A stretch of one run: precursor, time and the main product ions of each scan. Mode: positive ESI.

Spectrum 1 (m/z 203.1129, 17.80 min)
mz,intensity
143.056,100
82.999,92
101.008,70
203.112,52
143.018,16
102.130,11
101.950,11
143.036,8
161.068,5
161.973,4
162.007,3

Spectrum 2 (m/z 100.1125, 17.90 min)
mz,intensity
55.058,100
100.114,99
83.087,93
53.042,4

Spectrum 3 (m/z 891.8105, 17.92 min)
mz,intensity
891.799,100
59.061,3
604.527,2
607.531,2
732.693,2
588.529,2
767.686,1
706.601,1
689.644,1
591.522,1
588.557,1
88.115,1
265.262,1

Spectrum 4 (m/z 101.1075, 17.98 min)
mz,intensity
101.110,100
59.064,36
84.091,19
56.060,13
55.059,8
54.050,2
60.050,2

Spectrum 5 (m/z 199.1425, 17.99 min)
mz,intensity
199.140,100
98.976,58
157.975,35
157.097,27
98.962,24
115.046,18
140.000,16
158.007,15
116.947,12
139.086,12
140.070,10
181.119,9
138.965,8
129.100,7

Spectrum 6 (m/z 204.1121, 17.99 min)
mz,intensity
169.965,100
102.969,94
144.055,91
186.994,70
151.073,59
127.955,56
187.092,41
84.004,41
82.995,33
102.013,31
101.015,25
144.033,24
169.086,23
123.075,16

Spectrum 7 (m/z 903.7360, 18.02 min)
mz,intensity
903.732,100
604.537,35
603.534,19
602.523,4
601.512,3
605.540,3
623.490,2
606.549,2
886.794,2
606.535,2
578.526,1
621.475,1
623.509,1
886.777,1

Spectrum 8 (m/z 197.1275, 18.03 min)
mz,intensity
197.131,100
155.975,31
155.079,31
113.034,28
113.079,6
111.982,6
154.907,6
69.966,5
127.048,3
155.125,3
114.949,3
180.098,2
179.122,2

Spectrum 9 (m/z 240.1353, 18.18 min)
mz,intensity
240.135,100
127.088,41
85.041,18
180.978,9
195.123,8
198.082,7
198.124,7
223.117,7
149.023,5
84.084,5
156.078,5
88.115,4
181.145,4
158.013,3

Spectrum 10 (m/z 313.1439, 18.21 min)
mz,intensity
149.023,100
91.056,75
313.144,46
205.085,35
239.067,5
121.036,4
271.944,3
234.912,3
65.039,3
296.195,3
295.147,3
211.145,2

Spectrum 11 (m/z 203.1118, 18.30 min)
mz,intensity
143.055,100
101.009,65
82.999,59
143.021,29
203.112,28
161.073,12
161.064,7
142.973,7
162.004,6
162.030,4

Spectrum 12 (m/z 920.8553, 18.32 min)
mz,intensity
920.857,100
88.114,12
575.498,4
735.620,3
796.707,2
740.675,2
904.518,1
819.585,1

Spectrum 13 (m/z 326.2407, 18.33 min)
mz,intensity
88.113,100
309.227,35
266.139,31
225.148,27
225.082,18
284.201,18
127.088,17
266.153,15
165.002,12
158.119,11
225.002,11
100.110,11
59.055,11
284.163,10

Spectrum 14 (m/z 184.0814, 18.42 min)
mz,intensity
82.999,100
124.024,75
101.009,74
184.082,71
143.055,64
125.109,36
84.082,26
101.109,24
143.018,16
96.084,8
142.096,8
59.066,7
142.039,7
111.006,6

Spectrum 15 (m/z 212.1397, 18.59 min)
mz,intensity
195.120,100
212.137,84
128.047,33
170.097,19
89.061,16
170.126,14
133.087,10
129.142,9
150.059,6
195.092,5
84.084,5
58.069,5
177.125,5
142.095,5

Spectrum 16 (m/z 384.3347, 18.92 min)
mz,intensity
384.334,100
255.124,14
323.992,11
217.966,10
88.114,9
175.918,8
288.936,7
227.126,7
367.262,6
157.904,5
130.933,5
322.985,3
261.955,3
102.130,3

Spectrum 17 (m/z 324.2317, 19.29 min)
mz,intensity
223.107,100
282.183,51
279.094,39
307.176,27
88.114,24
307.139,22
139.015,21
282.166,15
201.042,10
181.061,10
181.097,10
102.130,9
240.140,8
307.213,6

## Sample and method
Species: Mus musculus
Study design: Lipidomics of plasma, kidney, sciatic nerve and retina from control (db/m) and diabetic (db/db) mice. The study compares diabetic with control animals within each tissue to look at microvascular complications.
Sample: enos background: +/+; genotype: db/db; health: diabetic; material: sciatic nerve
Study: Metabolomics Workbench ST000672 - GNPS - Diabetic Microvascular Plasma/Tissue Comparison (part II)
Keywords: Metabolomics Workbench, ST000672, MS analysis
